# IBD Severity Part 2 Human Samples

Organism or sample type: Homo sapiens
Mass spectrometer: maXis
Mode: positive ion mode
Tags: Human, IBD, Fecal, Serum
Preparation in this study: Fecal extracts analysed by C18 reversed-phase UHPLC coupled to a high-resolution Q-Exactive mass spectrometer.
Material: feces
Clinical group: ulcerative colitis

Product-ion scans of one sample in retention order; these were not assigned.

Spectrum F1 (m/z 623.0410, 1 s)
mz_array = [289.9424,331.9565,351.9608,353.9576,393.9712,395.9667,413.9782,415.9725,455.9906,457.9802,475.9928,477.9899,540.0069,541.0106,558.0171,559.0261,623.0323]
intensity_array = [54,56,64,49,138,39,104,100,122,45,139,315,806,104,265,45,1000]

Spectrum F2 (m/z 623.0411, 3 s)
mz_array = [291.9386,331.9525,333.9508,351.9597,353.9541,393.9704,413.9774,415.9740,455.9878,457.9846,475.9951,477.9876,540.0051,541.0110,558.0168,623.0317]
intensity_array = [43,51,41,44,41,130,97,121,124,58,177,312,830,117,287,1000]

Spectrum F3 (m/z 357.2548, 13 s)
mz_array = [70.0652,72.0807,84.0810,85.0845,96.0810,110.0959,112.1115,113.0715,124.0756,128.0706,129.1027,130.0848,142.0863,152.0714,156.1014,168.0898,169.0951,170.0807,173.1276,179.1185,207.1132,224.1395,229.1550,230.1567,242.1492,270.1819,298.1788,357.2502]
intensity_array = [663,102,1000,47,164,71,39,102,497,56,45,50,421,121,65,201,78,70,112,156,155,72,448,41,153,98,40,1000]

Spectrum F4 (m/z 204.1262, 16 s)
mz_array = [69.0338,70.0655,84.0436,84.0808,85.0283,96.0451,129.0769,138.0558,156.9745]
intensity_array = [49,120,103,117,1000,107,41,39,46]

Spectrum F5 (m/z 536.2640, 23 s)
mz_array = [84.0442,86.0962,126.0546,127.0569,138.0549,141.1019,155.1180,166.0841,168.0644,183.1122,186.0771,186.1252,200.1395,201.1435,204.0867,205.0907,228.1351,229.1181,257.1108,299.1240,333.1805]
intensity_array = [85,71,672,72,123,87,125,42,65,156,65,50,1000,102,250,45,321,103,51,64,63]

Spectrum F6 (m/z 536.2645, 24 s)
mz_array = [84.0441,86.0964,106.0495,125.0714,126.0547,127.0575,138.0541,141.1028,144.0661,155.1168,183.1128,186.0767,200.1396,201.1422,203.1076,204.0865,219.1339,228.1340,229.1195,257.1124,299.1270,316.1501,333.1754]
intensity_array = [125,91,42,37,523,41,98,64,48,144,173,64,1000,136,37,218,35,469,131,95,102,65,65]

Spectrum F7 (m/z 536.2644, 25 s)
mz_array = [84.0446,86.0966,87.0553,88.0387,106.0479,125.0690,126.0550,127.0580,138.0542,141.0998,155.1169,166.0863,168.0687,183.1138,186.0742,200.1395,201.1445,204.0871,205.0983,219.1333,228.1346,229.1184,257.1122,283.1745,299.1255,307.1738,316.1485,333.1741]
intensity_array = [160,116,40,37,61,46,658,40,117,79,110,48,54,125,73,1000,113,257,37,52,354,130,83,58,85,38,49,56]

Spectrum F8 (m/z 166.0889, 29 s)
mz_array = [77.0387,79.0545,91.0544,92.0579,93.0703,95.0495,102.0462,103.0542,104.0580,105.0452,118.0653,119.0720,120.0808,121.0844]
intensity_array = [292,74,214,22,48,77,47,1000,64,96,39,31,340,27]

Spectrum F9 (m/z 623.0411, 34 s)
mz_array = [269.9372,289.9431,331.9519,351.9588,353.9553,393.9705,413.9759,415.9739,455.9877,457.9832,475.9932,477.9891,540.0052,541.0093,558.0155]
intensity_array = [39,46,100,56,39,178,110,121,139,53,155,252,1000,106,357]

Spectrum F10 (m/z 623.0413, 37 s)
mz_array = [289.9420,311.9468,331.9542,351.9600,353.9549,393.9690,413.9760,415.9745,455.9873,457.9814,475.9945,477.9888,478.9918,540.0059,541.0082,558.0167]
intensity_array = [50,44,119,77,55,186,118,130,178,57,212,344,43,1000,124,393]

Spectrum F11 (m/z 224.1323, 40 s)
mz_array = [103.0533,120.0786,121.0281,122.0326,165.0558]
intensity_array = [57,151,1000,52,202]

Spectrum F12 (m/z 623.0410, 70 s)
mz_array = [125.9921,289.9438,291.9361,331.9568,351.9582,353.9530,393.9699,413.9804,415.9724,455.9851,457.9805,475.9930,477.9898,478.9874,540.0062,541.0052,558.0185,623.0330]
intensity_array = [62,43,38,61,76,41,182,89,92,165,69,204,352,48,991,131,309,1000]

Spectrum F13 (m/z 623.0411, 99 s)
mz_array = [125.9908,289.9446,329.9624,331.9556,351.9606,353.9572,393.9708,395.9679,413.9762,415.9708,416.9569,455.9845,457.9810,475.9922,477.9908,540.0059,541.0146,558.0164,559.0189,623.0319]
intensity_array = [39,76,49,66,68,44,169,37,137,91,38,145,41,205,376,1000,153,307,60,955]

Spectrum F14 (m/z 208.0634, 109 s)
mz_array = [77.0390,79.0540,84.9610,89.0386,90.0402,91.0548,92.0501,105.0425,106.0661,107.0491,116.0494,117.0557,133.0518,134.0603,144.0446,145.0489,148.0392,162.0549,162.0893,163.0591]
intensity_array = [35,43,26,326,33,80,163,20,54,71,1000,53,71,331,753,74,135,904,20,60]

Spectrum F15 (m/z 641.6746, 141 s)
mz_array = [84.0452,101.0700,126.0556,127.0583,138.0553,167.1133,186.0807,195.1132,204.0857,205.0881,470.9132,491.6018,509.2899,540.0068,568.6347,602.0206,622.0495,638.3345,639.3455]
intensity_array = [155,252,1000,153,445,120,123,217,751,185,114,112,107,166,138,202,174,312,135]

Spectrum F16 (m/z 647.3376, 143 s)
mz_array = [126.0540,127.0600,127.0865,155.0806,204.0839,252.1376,349.1851,482.2288,507.3149,515.2656,522.2773,561.3140,564.2901,569.2557,595.6334,630.8414,644.0092,645.0159,647.3354]
intensity_array = [268,53,227,409,193,98,55,46,54,66,48,52,78,70,77,49,1000,276,127]

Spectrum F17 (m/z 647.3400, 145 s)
mz_array = [126.0565,127.0868,144.0654,204.0903,226.9544,229.0852,252.1277,357.1501,367.1875,418.2133,426.2067,466.7312,515.2626,515.7690,561.2780,564.2877,565.3030,595.5709,643.9090,644.0118,644.2552,645.0103,645.2325,647.3464]
intensity_array = [243,97,75,83,54,62,51,75,47,54,56,150,178,120,49,61,46,54,46,1000,53,241,58,72]

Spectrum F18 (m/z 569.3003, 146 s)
mz_array = [70.0651,84.0435,86.0986,110.0704,126.0558,127.0864,138.0526,164.1089,186.1167,196.1336,210.1120,212.1444,226.1554,235.1182,244.1313,245.1897,277.1978,283.1729,323.1989,324.2010,335.1972,353.2073,371.2176,372.2230,389.2260,390.2302,458.9402,486.2502]
intensity_array = [111,55,69,66,129,124,65,100,62,223,48,65,68,55,116,108,73,78,1000,120,50,111,151,73,70,48,48,49]

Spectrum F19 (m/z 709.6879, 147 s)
mz_array = [70.0656,116.0716,126.0553,138.0563,168.0650,195.1144,204.0871,213.1230,214.1275,215.1313,280.1306,283.1723,284.1790,310.1761,311.1832,367.1967,376.1929,380.7037,483.2152,493.2628,493.7621,508.2415,509.2524,606.2776,608.8307,638.9694,662.0945,707.8259]
intensity_array = [196,102,592,167,84,80,1000,991,106,73,99,115,73,439,141,116,138,181,84,193,91,312,70,141,80,80,78,86]

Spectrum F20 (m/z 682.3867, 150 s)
mz_array = [70.0654,126.0564,141.1023,169.0986,197.1255,204.0891,217.1200,266.1488,267.1535,294.1813,295.1878,298.1775,318.1680,337.2197,351.2051,365.2189,377.2210,395.2287,422.2388,438.2679,448.2571,449.2551,466.2644,467.2697,486.2212,514.2944,611.3439,682.3783]
intensity_array = [254,267,567,370,109,153,169,385,96,406,159,177,96,174,111,277,132,304,116,207,490,107,1000,377,93,99,231,727]

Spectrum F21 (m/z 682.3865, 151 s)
mz_array = [70.0652,126.0551,141.1027,169.0978,170.1003,197.1286,217.1173,266.1503,267.1589,294.1815,298.1744,318.1666,337.2228,365.2183,367.2345,377.2209,378.2195,395.2293,422.2404,438.2685,448.2564,449.2583,466.2670,467.2687,496.2764,514.2914,611.3336,612.3489]
intensity_array = [261,191,517,660,65,140,255,269,91,207,185,276,132,230,82,182,71,209,125,140,319,95,1000,235,71,75,228,74]

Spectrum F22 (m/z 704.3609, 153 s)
mz_array = [126.0524,171.0747,189.0853,204.0857,213.1202,243.1130,283.1782,341.1766,396.1844,409.1942,446.2587,566.2930,618.7958,619.3011,619.7957,620.2991,622.0230,644.0077,701.2278,702.3836,704.3517]
intensity_array = [117,64,94,109,75,53,45,52,106,80,51,82,1000,653,94,55,77,350,49,57,692]

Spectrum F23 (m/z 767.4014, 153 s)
mz_array = [70.0654,126.0546,138.0550,144.0689,168.0653,169.1369,186.0735,204.0858,205.0849,233.1168,240.1326,283.1743,296.1605,311.2109,332.1377,339.2025,341.1804,429.1971,430.2003,431.1972,436.2510,625.3142,626.3264,644.0124,711.8751,721.3580,765.3854,767.3908]
intensity_array = [38,126,40,34,44,51,36,65,47,33,77,30,46,31,39,56,31,1000,138,47,35,69,64,63,29,31,28,110]

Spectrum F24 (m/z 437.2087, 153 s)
mz_array = [70.0651,84.0808,86.0965,110.0676,116.0676,121.0752,127.0871,129.1043,141.0653,143.0834,157.0743,167.0837,171.0802,173.0917,188.0710,195.0756,196.0780,223.0405,223.0712,224.0810,229.1549,256.1108,327.1792]
intensity_array = [156,92,112,60,58,69,65,121,70,64,68,126,57,73,109,1000,105,83,637,95,55,56,55]

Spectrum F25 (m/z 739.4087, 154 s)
mz_array = [70.0657,126.0556,168.0654,186.0824,197.1295,199.1088,204.0867,217.1212,252.1331,270.1484,274.1411,294.1819,318.1690,327.1623,369.2200,371.1924,372.1896,395.2326,495.2909,505.2843,523.2863,524.2939,567.3151,568.3170,611.3427,612.3486,613.3433,739.4005]
intensity_array = [55,120,82,49,68,51,122,61,68,101,95,110,59,66,77,1000,153,169,59,67,194,125,78,103,300,144,69,181]

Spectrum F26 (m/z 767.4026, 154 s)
mz_array = [70.0653,84.0467,126.0542,129.1037,138.0545,155.0827,204.0872,240.1349,256.1082,332.1466,337.1900,339.2016,340.2208,381.0869,429.1962,430.2005,431.2035,436.2574,525.2573,625.3232,659.2471]
intensity_array = [42,37,216,37,52,35,220,85,33,88,38,57,39,44,1000,184,63,53,52,103,36]

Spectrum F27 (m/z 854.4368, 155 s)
mz_array = [98.0590,125.0712,126.0560,138.0546,186.0824,197.1219,204.0853,213.1255,310.1739,369.2243,486.2224,486.3047,487.2237,488.2216,549.8707,682.3474,683.3496,708.2378,721.3616,852.3911]
intensity_array = [46,51,185,50,85,44,146,62,55,59,1000,51,315,54,49,267,51,45,47,45]

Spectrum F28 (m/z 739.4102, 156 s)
mz_array = [70.0648,84.0449,126.0548,138.0540,169.1308,186.0773,197.1261,199.1086,204.0879,217.1171,270.1448,274.1382,294.1818,318.1637,323.1716,341.2167,369.2143,371.1917,372.1972,373.1981,395.2286,426.2314,495.2957,523.2866,524.2882,567.3219,611.3408,612.3501]
intensity_array = [58,37,83,101,89,39,59,44,41,34,99,88,59,82,55,34,105,1000,192,41,148,45,33,229,87,110,302,55]

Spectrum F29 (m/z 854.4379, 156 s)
mz_array = [126.0547,138.0554,204.0854,270.1470,369.2168,389.1703,466.2651,486.2208,487.2218,488.2216,622.0273,644.0114,682.3394,683.3548,854.4291]
intensity_array = [30,28,98,68,67,38,39,1000,284,49,29,35,170,68,429]

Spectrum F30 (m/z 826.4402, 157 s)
mz_array = [70.0644,126.0553,127.0859,138.0531,168.0644,186.0767,204.0838,212.1375,245.1227,294.1848,314.1810,318.1658,328.1834,365.2191,395.2293,509.2738,510.2807,582.2861,582.3215,592.3077,610.3169,611.3380,612.3474,613.3509,622.0317,699.4371,706.8167,826.4332]
intensity_array = [91,167,87,63,82,83,111,69,62,220,59,151,57,73,186,159,121,59,64,98,1000,936,334,63,59,58,78,665]

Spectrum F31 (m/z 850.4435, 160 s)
mz_array = [126.0546,167.1158,186.0762,204.0849,266.1505,337.2296,365.2183,434.2913,462.2777,486.2198,487.2234,488.2314,622.0308,644.0145,682.3388,683.3456,779.3965,780.4049,781.4094,848.4061,850.4308]
intensity_array = [31,21,30,64,47,63,119,21,25,1000,207,66,23,30,115,32,30,23,25,20,719]

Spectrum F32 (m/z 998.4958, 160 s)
mz_array = [204.0851,294.1786,366.1382,367.1931,388.1465,395.2318,611.3426,612.3383,613.3441,622.0088,630.2794,631.2541,667.3267,681.3176,682.3238,754.3699,782.3738,783.3784,920.1445,994.4162,994.4798,995.4754,996.4663,998.4823]
intensity_array = [143,45,112,51,58,119,649,262,97,43,170,62,45,189,97,54,559,207,67,54,283,245,48,1000]

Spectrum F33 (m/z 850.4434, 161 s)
mz_array = [126.0558,141.1024,169.0969,204.0860,266.1517,294.1859,337.2223,365.2179,366.2196,389.1681,462.2712,486.2193,487.2218,488.2282,682.3380,683.3405,718.3969,779.3942,780.3925]
intensity_array = [31,22,25,53,42,29,49,83,25,22,65,1000,252,28,85,29,20,51,23]

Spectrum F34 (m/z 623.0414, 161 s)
mz_array = [331.9547,351.9576,373.9626,393.9731,413.9765,415.9720,455.9887,475.9948,477.9892,478.9784,540.0059,541.0111,558.0145]
intensity_array = [60,54,51,166,150,150,220,176,438,58,1000,102,320]

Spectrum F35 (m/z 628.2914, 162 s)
mz_array = [70.0644,129.0656,138.0545,143.0831,171.0765,195.1180,201.1246,204.0859,217.1207,244.1283,266.1499,300.1180,318.1635,322.0989,375.2021,400.1994,400.6754,415.2558,416.2699,456.2123,497.7150,530.6850,543.2159,590.7695,591.2726,625.0374,625.2740,625.3190]
intensity_array = [296,425,264,507,796,332,343,557,1000,336,296,943,968,271,275,289,368,511,282,361,347,329,264,379,479,600,375,275]

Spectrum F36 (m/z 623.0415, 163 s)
mz_array = [331.9539,353.9565,393.9705,395.9654,413.9780,415.9769,455.9874,457.9876,475.9930,477.9922,540.0055,541.0081,558.0160,559.0203,623.0323]
intensity_array = [103,50,158,39,77,102,127,49,120,278,804,101,245,39,1000]

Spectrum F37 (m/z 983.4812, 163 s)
mz_array = [126.0536,163.0571,186.0758,204.0877,213.1253,295.1934,359.1555,371.1867,413.2025,429.1989,430.2005,431.1998,454.2500,470.2593,486.2176,487.2244,488.2213,555.3014,625.3268,652.3320,682.3410,683.3391,776.3956,793.4075,890.4152,965.4726,983.4700]
intensity_array = [31,36,39,110,61,32,42,40,31,459,165,85,41,46,1000,211,61,31,102,38,159,107,31,53,31,45,934]

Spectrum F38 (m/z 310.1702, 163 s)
mz_array = [84.0440,91.0546,103.0538,119.0478,123.0454,130.0832,147.0444,147.0784,148.0478,157.0399,164.0463,167.0697,175.0394,175.0719,176.0444,179.0705,181.0506,191.0337,192.0394,199.1254,207.0664,208.0677,225.0801,235.0631,236.0695,251.0921,252.0926,253.0999]
intensity_array = [23,105,21,179,41,29,371,22,39,33,86,177,562,22,78,51,27,30,31,21,457,87,26,23,35,1000,61,29]

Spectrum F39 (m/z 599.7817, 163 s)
mz_array = [70.0658,86.0594,129.1024,171.0794,186.0776,187.1071,203.1043,204.0879,217.1237,244.1336,300.1201,304.1382,322.1415,326.1746,361.1006,379.1583,386.1618,393.1769,399.1971,442.1948,454.2233,457.7171,468.2054,485.2391,531.2540,573.2491,596.2409,598.2719]
intensity_array = [356,316,624,556,296,712,308,724,264,392,1000,296,260,372,276,296,272,264,376,348,264,304,320,372,268,388,268,280]

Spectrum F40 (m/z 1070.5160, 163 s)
mz_array = [126.0579,186.0798,204.0876,268.1697,366.1447,389.1706,486.2173,487.2232,490.1616,585.2906,682.3425,703.2996,753.3678,880.4243,1011.3396,1066.4946]
intensity_array = [60,57,136,56,81,85,1000,343,62,105,189,71,85,55,65,137]

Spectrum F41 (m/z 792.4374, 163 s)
mz_array = [126.0535,144.0661,186.0744,204.0869,234.1563,266.1832,294.1860,371.1923,372.1959,386.6933,394.2423,420.0672,422.2398,423.2484,491.1825,505.6757,519.2857,549.5998,619.2373,622.0266,664.3643,665.3684,666.3567]
intensity_array = [49,66,73,119,37,43,120,1000,130,39,50,61,216,44,37,41,36,40,45,46,550,196,66]

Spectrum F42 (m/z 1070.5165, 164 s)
mz_array = [126.0531,204.0856,486.2190,487.2204,521.9214,573.2488,585.2972,682.3355,683.3455,684.3381,754.3591,841.3208,881.4655,908.4643,1066.4913,1067.2903,1067.4995,1070.5010]
intensity_array = [52,96,527,139,40,77,76,109,78,41,38,37,44,38,61,38,43,1000]

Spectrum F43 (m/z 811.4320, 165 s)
mz_array = [138.0514,169.1338,204.0897,205.0877,217.1186,255.0714,296.1653,314.1706,315.1736,355.1585,384.1461,452.2477,470.2730,471.2589,498.2640,510.2956,511.3003,566.2689,595.3066,611.3301,622.0332,642.6412,643.2366,717.2576,729.3265]
intensity_array = [36,36,71,32,91,36,38,1000,272,43,32,33,47,43,105,125,47,35,62,34,34,33,35,43,54]

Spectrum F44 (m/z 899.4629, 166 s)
mz_array = [204.0856,215.1427,294.1782,314.1727,315.1705,396.2273,396.7475,399.2239,429.1963,443.2184,483.2152,485.1180,486.2051,501.2327,510.2953,585.2719,598.2816,646.6963,681.3071,682.3328,689.8421,755.3980,782.3604,783.3734,878.3025,882.4396,895.4029,897.4210]
intensity_array = [290,63,68,1000,62,53,63,144,75,63,96,59,111,139,559,95,63,53,104,63,63,61,215,75,56,54,75,134]

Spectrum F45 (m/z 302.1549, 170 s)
mz_array = [70.0653,114.0554,115.0549,116.0704,117.0573,125.0709,130.0653,131.0692,132.0806,133.0836,142.0651,143.0718,144.0796,159.0918,160.0776,160.0935,170.0601]
intensity_array = [127,117,86,100,106,61,273,46,791,77,226,43,95,1000,53,69,131]

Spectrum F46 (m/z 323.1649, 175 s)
mz_array = [70.0646,79.0545,81.0595,82.0643,86.0962,94.0290,96.0808,106.0648,111.0738,118.0646,120.0817,124.0759,125.0825,130.0663,130.0842,136.0742,137.0625,164.0680,165.0558,184.1006,195.0109,199.0742,246.1132,280.0958]
intensity_array = [47,71,49,49,42,37,251,47,40,45,208,1000,49,45,49,122,106,51,64,36,47,52,51,44]

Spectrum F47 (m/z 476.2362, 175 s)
mz_array = [70.0633,85.0292,86.0966,110.0695,116.0701,120.0818,129.1035,130.0689,145.0316,159.0916,162.0587,172.0802,177.0552,178.0567,185.1632,215.1341,217.1199,221.0811,222.0829,225.1374,243.1351,246.0827,248.0277,300.1490,321.0755,341.0311,366.1699,387.6611]
intensity_array = [47,27,70,47,38,77,25,25,65,26,24,27,157,36,31,24,110,1000,118,26,34,25,25,30,37,27,37,25]

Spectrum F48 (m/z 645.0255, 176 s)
mz_array = [157.1350,173.0969,204.0878,215.1413,314.1714,315.1686,369.6594,413.2102,430.2294,441.2244,454.2751,470.2263,488.1982,508.1791,523.1276,528.2352,552.4806,557.1871,598.3026,642.3851,645.0165]
intensity_array = [210,246,330,290,442,246,246,210,663,236,207,330,225,308,221,471,243,210,214,268,1000]

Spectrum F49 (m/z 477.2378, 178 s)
mz_array = [70.0648,86.0972,102.0553,114.0569,143.0826,145.0328,169.1349,177.0582,203.1306,217.0194,217.1213,221.0815,231.0977,235.0285,248.9325,253.0378,260.0966,269.1047,271.0511,275.0447,277.0679,293.0835,310.1407,323.0980,336.6650,375.1358,401.9742,477.2321]
intensity_array = [35,77,26,20,19,24,27,22,21,22,21,192,20,35,24,22,27,20,43,27,28,28,21,20,22,21,24,1000]

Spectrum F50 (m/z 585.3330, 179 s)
mz_array = [70.0666,84.0433,86.0963,127.0560,130.0495,132.1024,155.0815,171.1116,172.1209,183.1498,187.0727,213.1605,215.1403,227.0994,227.1370,228.1362,229.1544,230.1590,234.1209,244.0935,245.1007,254.1511,329.1845,343.2030,351.1997,357.1751,454.2241,569.1255]
intensity_array = [54,32,71,22,47,53,49,81,22,73,26,35,29,38,22,114,1000,143,22,72,41,24,103,28,23,103,39,43]

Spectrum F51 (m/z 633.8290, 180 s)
mz_array = [70.0627,129.1008,147.0756,159.0759,173.0917,187.0676,187.1079,188.1142,199.0750,217.1196,300.1552,302.1514,358.0754,371.1868,428.9899,433.1452,513.2109,615.7985,616.3073,631.2397,631.2927,632.2557]
intensity_array = [85,63,62,93,70,53,1000,60,59,126,234,52,75,110,52,62,59,77,55,66,60,60]
